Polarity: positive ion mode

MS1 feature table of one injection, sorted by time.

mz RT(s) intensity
256.299 312 6.1e3
288.291 313 3.7e3
228.542 314 7.4e3
627.534 314 3.3e3
230.249 314 2.0e4
225.911 314 2.8e3
344.281 315 1.4e4
272.936 316 8.3e3
242.285 316 3.4e3
126.989 317 3.9e3
168.023 317 2.7e3
238.216 317 4.9e3
257.975 317 4.1e3
282.903 317 3.9e3
627.540 317 3.0e3
839.663 318 5.1e3
839.260 318 4.8e3
847.046 318 2.8e3
847.250 318 2.6e3
839.462 318 5.2e3
839.862 318 3.4e3
103.955 318 2.8e3
154.005 318 2.7e3
847.055 318 2.6e3
134.117 318 6.8e3
279.096 319 7.0e3
174.128 319 1.2e4
280.263 320 1.6e4
209.191 320 3.9e3
298.276 320 3.2e3
165.047 320 3.0e3
168.027 321 3.1e3
272.933 321 8.6e3
231.907 321 5.0e3
112.979 322 1.1e4
256.954 322 3.7e3
239.969 323 1.0e4
217.107 323 2.9e3
282.907 323 4.0e3
242.285 323 3.0e3
216.950 323 2.9e3
242.282 324 3.0e3
118.123 324 1.1e4
279.092 324 7.0e3
169.047 324 4.6e3
460.270 325 1.4e4
437.193 325 1.7e4
415.211 325 6.0e3
453.170 325 5.5e3
514.317 325 4.1e3
82.018 325 3.4e3
760.578 326 2.9e3
168.022 326 2.6e3
362.173 327 5.2e3
230.122 327 3.6e3
325.138 327 1.0e4
307.127 327 8.9e3
159.077 327 8.8e3
482.325 327 7.5e3
521.218 327 6.4e3
82.015 328 3.2e3
288.200 328 1.7e4
168.027 329 2.7e3
337.233 329 3.9e3
293.210 330 7.9e3
468.310 330 6.7e3
395.325 330 4.9e3
393.309 330 4.1e3
226.145 330 3.1e3
370.294 330 9.6e3
457.230 330 5.1e3
318.880 331 9.7e3
231.910 331 6.8e3
77.040 331 2.8e3
100.112 331 2.7e3
539.208 331 1.5e4
282.903 331 4.0e3
531.266 333 3.0e3
272.203 333 8.4e3
231.907 333 5.0e3
258.278 333 4.6e3
239.969 333 9.9e3
272.200 333 8.0e3
256.168 333 3.0e3
169.978 333 2.6e3
118.123 335 1.1e4
627.533 335 3.7e3
370.352 335 3.3e3
272.936 336 8.0e3
370.357 336 3.1e3
455.384 336 1.3e4
229.142 337 2.6e3
382.317 337 1.1e4
175.133 337 5.9e3
375.211 337 2.8e3
321.131 337 1.4e4
253.633 337 1.3e4
118.066 337 1.2e4
149.061 337 9.0e3
254.131 337 3.3e3
104.107 338 1.6e4
490.287 338 6.8e3
552.261 338 4.9e3
353.079 338 4.6e3
295.610 338 3.1e3
264.201 339 3.6e3
282.281 339 4.6e3
239.966 340 9.8e3
396.311 340 6.8e3
165.991 340 2.6e3
518.327 341 5.0e3
384.297 341 3.0e3
103.954 341 3.0e3
494.322 341 1.9e4
266.638 341 4.7e3
542.324 341 4.8e3
350.255 342 5.4e3
790.555 342 2.8e3
446.311 342 2.6e3
239.969 343 9.5e3
282.907 343 3.7e3
229.269 343 3.1e3
316.321 343 2.8e3
217.104 343 2.6e3
272.933 343 7.9e3
165.987 343 2.7e3
149.061 345 7.2e3
322.272 345 6.7e3
252.269 345 5.0e3
264.268 345 3.7e3
284.292 345 1.2e4
301.291 345 4.1e3
358.166 346 2.7e3
361.275 346 3.1e3
447.180 346 3.6e3
311.257 346 2.6e3
490.224 347 4.2e3
474.256 347 3.9e3
434.267 347 2.8e3
229.142 347 2.7e3
416.337 347 1.6e4
245.615 347 3.6e3
61.008 347 5.2e3
578.276 348 1.3e4
494.553 348 6.8e3
308.615 348 6.7e3
595.265 348 4.0e3
275.644 348 3.7e3
242.285 348 6.3e3
478.291 348 4.3e3
258.653 348 3.6e3
374.317 349 5.4e3
502.292 350 1.1e4
482.325 350 6.2e3
422.324 351 3.3e3
315.194 351 2.8e3
237.002 351 2.6e3
304.300 351 1.3e4
277.236 351 9.6e3
322.295 351 3.4e3
239.966 351 9.1e3
258.278 351 6.9e3
231.910 351 4.3e3
432.418 351 2.8e3
511.159 352 1.5e4
527.131 352 9.3e3
272.936 352 6.8e3
184.985 352 3.4e3
256.299 352 8.6e3
760.576 353 2.8e3
239.969 353 8.7e3
478.291 353 6.3e3
337.272 353 3.3e3
355.208 353 2.8e3
385.275 353 2.6e3
302.305 354 1.5e4
284.295 354 3.6e3
502.292 354 2.1e4
415.353 354 1.8e4
279.647 354 1.2e4
542.321 354 5.8e3
361.273 354 5.7e3
568.339 354 5.5e3
125.086 355 2.6e3
291.646 355 7.6e3
291.196 356 4.3e3
566.322 356 3.0e3
229.139 356 2.6e3
282.903 356 3.8e3
627.540 356 3.3e3
73.532 356 3.0e3
282.907 357 3.8e3
217.107 357 2.9e3
229.142 357 2.7e3
225.911 357 3.4e3
272.936 357 7.4e3
260.641 357 1.1e4
442.354 357 9.8e3
504.304 357 6.6e3
231.907 357 4.5e3
260.638 358 1.1e4
566.275 358 4.4e3
570.285 358 3.3e3
564.240 358 2.6e3
239.969 358 8.4e3
503.189 358 4.0e3
103.956 358 3.6e3
548.274 358 3.4e3
521.198 358 3.0e3
282.625 358 2.8e3
643.283 358 4.9e3
603.292 359 1.2e4
118.123 359 1.2e4
659.248 359 7.7e3
330.131 359 3.8e3
184.988 359 3.5e3
652.288 359 2.6e3
303.648 359 1.2e4
361.272 359 4.6e3
302.217 359 4.2e3
546.281 359 3.9e3
125.082 359 2.6e3
516.241 360 6.6e3
590.318 360 6.3e3
337.275 360 4.5e3
302.213 360 3.9e3
460.278 360 3.7e3
524.271 360 7.9e3
479.186 360 7.6e3
258.623 360 6.9e3
473.197 360 6.8e3
500.273 360 6.8e3
270.625 360 6.7e3
497.197 360 6.5e3
540.241 360 6.2e3
484.282 360 3.0e3
88.953 361 1.4e4
188.919 361 1.0e4
318.878 361 9.6e3
316.055 361 8.8e3
231.910 361 6.4e3
319.197 361 4.9e3
100.113 361 3.1e3
118.066 361 1.1e4
530.291 361 2.6e3
364.318 361 2.6e3
321.624 361 1.5e4
459.355 361 1.3e4
628.290 361 1.1e4
621.282 361 1.0e4
539.312 361 6.8e3
520.752 361 6.5e3
558.291 361 6.4e3
333.622 361 6.0e3
313.634 361 5.9e3
330.125 361 5.4e3
544.576 361 5.2e3
588.314 361 4.9e3
283.661 361 4.2e3
627.297 361 3.9e3
551.813 361 3.3e3
645.281 361 3.3e3
457.399 362 1.5e4
271.660 362 1.0e4
327.077 362 3.9e3
330.620 362 3.2e3
314.305 362 1.0e4
436.282 362 4.8e3
370.356 363 5.3e3
386.326 363 4.0e3
229.142 363 2.9e3
313.234 364 3.2e3
472.341 364 4.5e3
289.153 364 2.9e3
257.979 365 3.2e3
272.933 365 7.2e3
185.116 365 4.5e3
282.907 365 3.9e3
165.992 365 3.1e3
239.966 366 8.9e3
125.087 366 2.9e3
354.282 366 2.7e3
466.292 366 5.6e3
229.142 366 2.7e3
330.335 367 1.1e4
126.989 367 3.6e3
82.015 367 3.1e3
118.122 367 1.2e4
282.903 367 4.1e3
386.326 367 1.3e4
235.169 367 1.1e4
573.172 367 3.5e3
217.104 367 3.4e3
273.650 368 4.7e3
528.307 368 6.7e3
273.646 368 4.9e3
530.321 368 2.8e3
81.522 368 1.8e4
365.133 368 4.4e3
246.626 369 4.5e3
313.273 369 1.8e4
476.271 369 4.6e3
492.242 369 3.2e3
570.354 369 1.7e4
332.333 369 1.1e4
304.655 369 4.3e3
546.353 370 5.0e3
118.066 370 1.1e4
376.332 370 3.4e3
105.109 370 2.6e3
462.298 370 1.6e4
279.233 370 1.6e4
301.076 370 3.1e3
309.625 370 1.7e4
184.073 370 1.7e4
597.282 370 1.2e4
515.313 370 8.9e3
534.295 370 8.9e3
478.326 370 7.3e3
603.297 370 6.4e3
336.219 370 5.8e3
564.311 370 5.6e3
459.247 370 4.6e3
318.625 370 3.5e3
318.118 370 2.6e3
276.654 371 9.5e3
301.634 371 6.2e3
286.310 371 5.1e3
291.232 371 3.9e3
281.247 371 2.9e3
217.104 372 3.0e3
522.353 372 4.5e3
502.288 372 3.0e3
239.966 373 8.1e3
259.631 373 3.0e3
149.082 373 2.8e3
118.123 373 1.1e4
184.003 373 8.6e3
231.907 373 4.0e3
282.907 374 3.6e3
303.231 375 1.4e4
504.307 375 9.4e3
239.969 375 8.0e3
412.341 375 3.7e3
359.189 375 3.3e3
437.196 375 2.7e3
285.221 375 2.6e3
414.336 375 3.5e3
796.539 375 9.5e3
398.326 375 3.1e3
630.309 375 3.1e3
292.655 376 1.4e4
253.235 376 3.0e3
757.467 376 7.6e3
329.209 376 9.3e3
297.260 376 4.7e3
331.180 376 3.3e3
530.321 376 3.0e3
165.106 376 3.0e3
401.287 376 2.7e3
336.307 377 1.1e4
538.245 377 1.0e4
255.631 377 9.9e3
151.096 377 9.6e3
247.128 377 9.6e3
375.204 377 4.9e3
316.231 377 4.6e3
555.236 377 4.4e3
510.217 377 3.7e3
352.305 377 3.6e3
560.224 377 3.3e3
539.257 377 3.2e3
530.326 377 2.9e3
729.414 377 2.8e3
365.135 377 1.7e4
568.336 377 8.0e3
490.223 377 7.1e3
473.266 377 7.0e3
380.336 377 4.3e3
433.233 377 4.2e3
472.214 377 3.7e3
691.462 377 3.0e3
561.145 377 2.7e3
258.130 377 2.7e3
265.596 377 2.6e3
713.442 377 2.1e4
282.281 377 4.8e3
945.519 377 2.7e3
505.276 378 4.6e3
390.337 378 4.1e3
259.147 378 4.1e3
987.570 378 1.6e4
513.261 378 1.0e4
486.298 378 7.2e3
647.435 378 5.5e3
685.390 378 4.3e3
752.942 378 4.2e3
993.121 378 3.3e3
472.769 378 3.1e3
576.282 378 2.7e3
